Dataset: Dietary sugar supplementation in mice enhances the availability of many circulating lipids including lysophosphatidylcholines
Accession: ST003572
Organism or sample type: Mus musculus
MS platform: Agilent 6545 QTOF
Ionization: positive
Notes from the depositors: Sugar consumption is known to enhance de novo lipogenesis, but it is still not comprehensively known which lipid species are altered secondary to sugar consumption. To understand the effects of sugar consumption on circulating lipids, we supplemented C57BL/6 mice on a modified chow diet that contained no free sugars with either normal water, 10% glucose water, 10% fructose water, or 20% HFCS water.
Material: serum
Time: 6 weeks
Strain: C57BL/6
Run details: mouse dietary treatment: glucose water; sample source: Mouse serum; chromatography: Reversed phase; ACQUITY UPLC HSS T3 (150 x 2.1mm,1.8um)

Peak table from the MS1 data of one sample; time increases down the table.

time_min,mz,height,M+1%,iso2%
24.09,770.7,4.3e2,-,-
24.09,979.9,4.0e2,-,-
24.09,211.2,3.8e2,-,-
24.09,798.7,3.3e2,-,-
24.09,672.4,3.0e2,-,-
24.10,381.4,1.5e3,38,-
24.10,1012.9,1.2e3,72,-
24.10,914.8,3.4e2,-,-
24.11,283.3,7.1e2,-,-
24.11,515.4,4.5e2,-,-
24.11,1000.9,1.0e3,-,-
24.11,984.9,2.9e2,-,-
24.13,935.9,1.3e3,-,-
24.13,954.9,1.1e3,-,-
24.13,838.8,6.6e2,60,-
24.13,804.6,4.2e2,-,-
24.13,849.5,2.3e2,-,-
24.14,707.6,5.3e2,-,-
24.14,1024.9,4.2e2,83,-
24.15,256.3,9.9e2,-,-
24.15,895.8,7.8e2,74,-
24.16,647.6,1.3e3,52,-
24.16,283.3,1.0e3,-,-
24.16,955.9,8.2e2,-,-
24.16,501.4,6.3e2,-,-
24.16,1001.9,4.3e2,-,-
24.16,478.4,3.6e2,-,-
24.16,482.4,3.3e2,-,-
24.16,1342.1,1.5e3,111,-
24.16,733.6,1.2e3,49,-
24.16,1015.9,5.5e2,-,-
24.16,515.4,4.9e2,-,-
24.17,711.5,1.2e3,46,-
24.17,225.2,4.9e2,-,-
24.18,1573.4,4.5e2,123,-
24.19,329.2,4.3e2,-,-
24.19,284.3,3.4e2,-,-
24.20,385.4,5.2e2,-,-
24.21,395.4,4.7e2,-,-
24.21,249.3,8.3e2,-,-
24.21,731.6,6.0e2,-,-
24.21,303.2,5.9e2,-,-
24.21,699.6,5.6e2,-,-
24.21,180.2,4.3e2,-,-
24.22,235.2,1.6e3,24,-
24.22,299.3,1.2e3,-,-
24.22,271.2,1.0e3,-,-
24.22,173.1,9.8e2,-,-
24.22,760.7,8.0e2,59,-
24.22,241.2,7.3e2,-,-
24.22,834.8,5.3e2,-,-
24.22,529.5,3.8e2,-,-
24.23,285.3,1.6e3,-,-
24.23,255.2,1.2e3,-,-
24.23,150.1,1.1e3,-,-
24.23,327.3,6.0e2,-,-
24.23,663.5,5.7e2,-,-
24.23,1363.2,4.8e2,102,-
24.24,187.1,1.6e3,-,-
24.24,159.1,1.5e3,-,-
24.24,194.2,8.2e2,-,-
24.24,860.8,5.0e2,-,-
24.24,732.6,4.1e2,-,-
24.25,248.2,1.1e3,-,-
24.25,746.7,4.2e2,-,-
24.26,283.3,9.5e2,-,-
24.27,672.4,2.7e2,-,-
24.28,1055.9,5.0e2,76,-
24.28,936.6,4.9e2,73,-
24.29,922.9,1.2e3,68,-
24.29,960.9,6.3e2,94,-
24.29,678.6,5.0e2,-,-
24.29,1018.9,2.9e2,-,-
24.29,1649.4,2.9e2,-,-
24.30,605.6,5.0e2,-,-
24.31,1144.0,3.2e2,-,-
24.31,1014.9,1.4e3,59,29
24.31,678.6,1.2e3,-,-
24.31,957.9,5.6e2,-,-
24.31,698.6,3.7e2,-,-
24.31,482.4,3.1e2,-,-
24.32,883.8,1.1e3,67,-
24.32,935.8,6.9e2,-,-
24.32,381.4,6.8e2,-,-
24.32,936.8,6.7e2,69,-
24.32,956.9,4.9e2,-,-
24.32,731.6,4.5e2,-,-
24.32,712.6,4.4e2,-,-
24.33,1145.0,3.3e2,-,-
24.35,678.6,1.6e3,56,-
24.35,820.5,2.7e2,-,-
24.35,747.6,8.1e2,55,-
24.35,487.4,3.8e2,-,-
24.36,283.3,1.2e3,-,-
24.36,721.6,1.0e3,52,-
24.36,765.6,3.7e2,-,-
24.36,719.6,3.3e2,-,-
24.37,687.6,7.8e2,-,-
24.37,688.6,6.5e2,-,-
24.37,919.9,4.8e2,-,-
24.38,698.6,6.0e2,-,-
24.39,892.8,6.8e2,60,-
24.39,1358.2,4.6e2,-,-
24.39,731.6,4.1e2,-,-
24.39,478.4,3.3e2,-,-
24.40,1294.1,1.4e3,110,-
24.40,918.8,6.2e2,-,-
24.40,151.1,1.2e3,-,-
24.40,301.3,4.1e2,-,-
24.42,207.2,1.4e3,-,-
24.42,285.3,1.2e3,-,-
24.42,663.5,5.2e2,58,-
24.43,1317.2,3.5e2,-,-
24.44,221.2,1.4e3,-,-
24.44,235.2,1.0e3,-,-
24.44,150.1,9.2e2,-,-
24.44,283.3,8.7e2,-,-
24.44,173.1,7.8e2,-,-
24.44,230.2,7.6e2,-,-
24.44,255.2,5.6e2,-,-
24.44,327.3,4.1e2,-,-
24.44,836.6,3.4e2,-,-
24.45,261.3,1.5e3,25,-
24.45,179.2,1.5e3,-,-
24.45,159.1,9.3e2,-,-
24.45,187.1,8.8e2,-,-
24.45,271.2,7.7e2,-,-
24.45,737.7,7.1e2,-,-
24.45,1315.2,6.7e2,108,-
24.45,313.3,1.5e3,25,-
24.45,177.2,1.1e3,-,-
24.45,299.3,8.8e2,-,-
24.45,231.2,6.6e2,-,-
24.45,647.6,5.3e2,-,-
24.45,438.4,3.2e2,-,-
24.45,391.3,3.2e2,-,-
24.46,176.2,1.4e3,-,-
24.46,241.2,5.0e2,-,-
24.47,1322.2,1.3e3,-,-
24.47,367.3,5.2e2,-,-
24.47,164.2,4.3e2,-,-
24.47,736.7,4.1e2,-,-
24.47,672.4,3.9e2,-,-
24.47,286.3,2.8e2,-,-
24.49,239.2,4.1e2,-,-
24.50,862.8,1.3e3,66,28
24.50,836.8,8.8e2,70,-
24.50,195.1,2.6e2,-,-
24.51,1044.0,7.6e2,73,-
24.51,1323.2,5.1e2,-,-
24.51,478.4,4.5e2,-,-
24.52,888.8,8.5e2,79,-
24.52,880.8,6.9e2,65,-
24.52,151.1,6.4e2,-,-
24.52,227.2,3.4e2,-,-
24.53,958.9,6.6e2,77,-
24.53,1017.0,4.2e2,-,-
24.53,701.6,3.3e2,-,-
24.53,1029.0,3.1e2,-,-
24.54,1346.2,1.4e3,108,-
24.54,990.9,6.2e2,-,-
24.54,950.9,4.5e2,65,-
24.54,1055.9,4.1e2,-,-
24.54,482.4,3.5e2,-,-
24.55,723.6,1.5e3,52,-
24.55,976.9,1.5e3,75,24
24.55,1002.9,9.0e2,69,-
24.55,914.9,4.0e2,-,-
24.55,1372.2,7.3e2,100,-
24.56,938.9,8.7e2,73,-
24.56,964.9,7.6e2,64,-
24.56,713.6,5.0e2,-,-
24.56,1008.9,4.4e2,73,-
24.58,714.6,7.6e2,-,-
24.58,516.4,2.6e2,-,-
24.59,744.6,6.7e2,-,-
24.60,1361.2,3.7e2,-,-
24.60,283.3,1.2e3,-,-
24.60,745.7,6.1e2,-,-
24.60,1334.2,4.1e2,89,-
24.62,381.4,9.1e2,-,-
24.63,654.6,1.7e3,45,-
24.63,1323.2,4.3e2,-,-
24.63,920.9,3.1e2,-,-
24.64,946.9,4.1e2,-,-
24.64,672.4,3.4e2,-,-
24.64,1053.9,2.8e2,-,-
24.64,1056.9,2.6e2,-,-
24.65,1349.2,4.8e2,-,-
24.65,283.3,1.2e3,-,-
24.65,516.4,3.6e2,-,-
24.65,263.2,3.1e2,-,-
24.66,914.9,5.4e2,-,-
24.66,281.2,4.4e2,-,-
24.66,711.6,3.4e2,-,-
24.67,940.9,5.2e2,64,-
24.67,849.5,2.5e2,-,-
24.68,1010.9,2.9e2,-,-
24.69,832.8,3.7e2,-,-
24.69,239.2,3.5e2,-,-
24.69,1336.2,3.3e2,-,-
24.70,934.9,1.4e3,72,21
24.70,960.9,1.3e3,72,-
24.70,942.9,4.6e2,77,-
24.70,948.9,4.6e2,-,-
24.70,591.6,3.9e2,-,-
24.70,565.5,3.4e2,-,-
24.71,673.6,1.3e3,48,-
24.71,986.9,6.5e2,72,-
24.71,974.9,5.6e2,-,-
24.72,916.9,1.3e3,69,-
24.72,163.1,7.4e2,-,-
24.72,838.8,3.7e2,-,-
24.73,438.4,2.8e2,-,-
24.74,720.7,5.4e2,64,-
24.74,151.1,6.7e2,-,-
24.74,391.3,3.3e2,-,-
24.75,244.2,6.7e2,-,-
24.76,233.2,1.6e3,-,-
24.76,179.2,1.2e3,-,-
24.76,207.2,9.7e2,-,-
24.76,221.2,6.0e2,-,-
24.76,230.2,5.7e2,-,-
24.76,150.1,4.8e2,-,-
24.76,663.5,4.3e2,-,-
24.76,1302.2,3.1e2,-,-
24.77,201.2,1.7e3,-,-
24.77,219.2,1.7e3,-,-
24.77,258.2,8.5e2,-,-
24.77,737.7,7.7e2,53,-
24.77,235.2,7.4e2,-,-
24.77,271.2,4.6e2,-,-
24.77,173.1,4.1e2,-,-
24.78,217.2,1.6e3,21,-
24.78,273.3,1.4e3,-,-
24.78,205.2,1.1e3,-,-
24.78,245.2,9.1e2,-,-
24.78,151.1,7.5e2,-,-
24.78,187.1,6.8e2,-,-
24.78,285.3,6.7e2,-,-
24.78,299.3,5.4e2,-,-
24.78,274.3,4.7e2,-,-
24.78,231.2,4.4e2,-,-
24.79,651.6,1.7e3,54,-
24.79,165.2,1.1e3,-,-
24.79,159.1,6.5e2,-,-
24.79,255.2,3.9e2,-,-
24.79,1303.2,3.2e2,-,-
24.79,234.2,3.0e2,-,-
24.79,966.9,2.8e2,-,-
24.79,313.3,9.9e2,31,-
24.79,261.3,9.3e2,-,-
24.80,163.1,1.1e3,-,-
24.80,177.2,7.8e2,-,-
24.80,1293.2,5.9e2,99,-
24.80,689.6,3.9e2,-,-
24.80,864.5,3.4e2,-,-
24.80,367.3,3.4e2,-,-
24.82,993.9,5.8e2,82,-
24.82,792.6,4.2e2,-,-
24.83,673.6,8.9e2,-,-
24.84,678.5,3.2e2,-,-
24.84,526.4,3.5e2,-,-
24.85,1272.2,8.6e2,93,-
24.85,908.6,3.0e2,-,-
24.86,429.4,1.3e3,34,-
24.86,482.4,4.9e2,-,-
24.89,257.3,4.1e2,-,-
24.89,860.8,4.0e2,-,-
24.90,834.8,2.8e2,-,-
24.91,239.2,4.5e2,-,-
24.91,714.6,3.7e2,-,-
24.91,1034.0,3.4e2,-,-
24.91,864.5,3.2e2,-,-
24.92,944.9,8.7e2,84,-
24.92,1015.0,7.0e2,52,-
24.92,473.4,3.1e2,-,-
24.92,744.5,2.8e2,-,-
24.93,923.8,4.1e2,-,-
24.93,897.8,4.0e2,-,-
24.94,977.0,7.9e2,79,-
24.94,1003.0,7.1e2,73,-
24.94,671.7,4.3e2,-,-
24.94,593.6,3.7e2,-,-
24.94,766.5,2.5e2,-,-
24.95,515.4,8.6e2,-,-
24.96,385.4,5.9e2,-,-
24.96,936.6,4.1e2,-,-
24.98,836.6,2.8e2,-,-
24.98,515.4,1.1e3,-,-
24.99,678.5,3.2e2,-,-
25.00,283.3,1.7e3,-,-
25.02,239.2,6.2e2,-,-
25.03,672.4,4.0e2,-,-
25.05,397.4,1.3e3,37,-
25.05,482.4,3.0e2,-,-
25.07,697.7,2.8e2,-,-
25.08,862.9,7.4e2,74,-
25.08,488.4,3.2e2,-,-
25.09,696.7,5.1e2,-,-
25.10,257.3,3.3e2,-,-
25.12,700.4,3.0e2,-,-
25.13,946.9,9.6e2,88,-
25.13,1017.0,7.2e2,97,-
25.13,991.0,6.7e2,82,-
25.13,1031.0,3.0e2,-,-
25.13,920.9,8.7e2,70,-
25.13,714.6,2.7e2,-,-
25.15,1195.1,5.0e2,104,-
25.15,1328.2,4.2e2,-,-
25.15,980.6,3.1e2,-,-
25.16,670.7,1.6e3,56,-
25.16,478.4,4.5e2,-,-
25.17,161.1,3.7e2,-,-
25.20,820.5,3.5e2,-,-
25.21,473.4,3.6e2,-,-
25.21,744.5,3.4e2,-,-
25.23,836.6,3.8e2,-,-
25.23,656.4,3.3e2,-,-
25.25,488.4,3.5e2,-,-
25.28,429.4,4.1e2,-,-
25.29,634.5,2.6e2,-,-
25.30,980.6,3.1e2,-,-
25.31,515.4,1.3e3,-,-
25.31,908.6,2.6e2,-,-
25.32,590.4,2.6e2,-,-
25.32,678.5,3.0e2,-,-
25.33,239.2,5.1e2,-,-
25.33,765.6,4.9e2,-,-
25.34,473.4,3.9e2,-,-
25.34,700.4,2.7e2,-,-
25.36,628.4,2.6e2,-,-
25.37,1263.2,7.2e2,76,-
25.39,832.5,2.5e2,-,-
25.39,661.5,2.4e2,-,-
25.44,722.5,2.6e2,-,-
25.46,488.4,3.3e2,-,-
25.46,257.2,3.1e2,-,-
25.47,283.3,1.1e3,-,-
25.47,239.2,4.3e2,-,-
25.52,700.4,2.9e2,-,-
25.52,788.5,2.6e2,-,-
25.53,526.4,4.3e2,-,-
25.58,239.2,4.9e2,-,-
25.62,488.4,3.6e2,-,-
25.62,1332.3,3.1e2,-,-
25.64,980.6,2.5e2,-,-
25.66,832.5,2.5e2,-,-
25.67,515.4,1.3e3,-,-
25.67,529.4,7.2e2,-,-
25.67,788.5,3.3e2,-,-
25.70,766.5,2.8e2,-,-
25.70,820.5,2.6e2,-,-
25.71,515.4,1.2e3,-,-
25.71,239.2,4.4e2,-,-
25.71,836.6,3.2e2,-,-
25.73,283.3,1.4e3,-,-
25.73,690.6,3.4e2,-,-
25.75,744.5,3.5e2,-,-
25.76,526.4,4.1e2,-,-
25.80,239.2,3.8e2,-,-
25.82,482.4,3.6e2,-,-
25.83,283.3,1.1e3,-,-
25.85,239.2,5.0e2,-,-
25.86,805.5,3.0e2,-,-
25.90,283.3,1.0e3,-,-
25.91,908.6,2.8e2,-,-
25.93,488.4,4.4e2,-,-
25.95,515.4,1.4e3,-,-
25.97,792.6,3.9e2,-,-
25.98,864.5,2.7e2,-,-
26.00,849.5,2.7e2,-,-
26.07,515.4,1.5e3,-,-
26.08,952.6,2.6e2,-,-
26.09,672.4,3.2e2,-,-
26.10,239.2,5.4e2,-,-
26.11,283.3,1.1e3,-,-
26.13,864.5,2.9e2,-,-
26.15,488.4,3.4e2,-,-
26.15,700.4,3.0e2,-,-
26.23,283.3,8.5e2,-,-
26.23,792.6,3.8e2,-,-
26.25,836.6,3.4e2,-,-
26.26,908.6,3.6e2,-,-
26.38,482.4,3.1e2,-,-
26.39,283.3,9.6e2,-,-
26.39,239.2,4.9e2,-,-
26.39,678.5,2.8e2,-,-
26.40,488.4,3.4e2,-,-
26.42,656.4,3.1e2,-,-
26.44,672.4,3.5e2,-,-
26.45,936.6,4.1e2,-,-
26.46,369.4,1.2e3,31,-
26.47,515.4,1.3e3,-,-
26.48,700.4,2.8e2,-,-
26.49,678.5,2.7e2,-,-
26.53,722.5,3.0e2,-,-
26.57,908.6,3.8e2,-,-
26.57,805.5,2.3e2,-,-
26.58,656.4,2.5e2,-,-
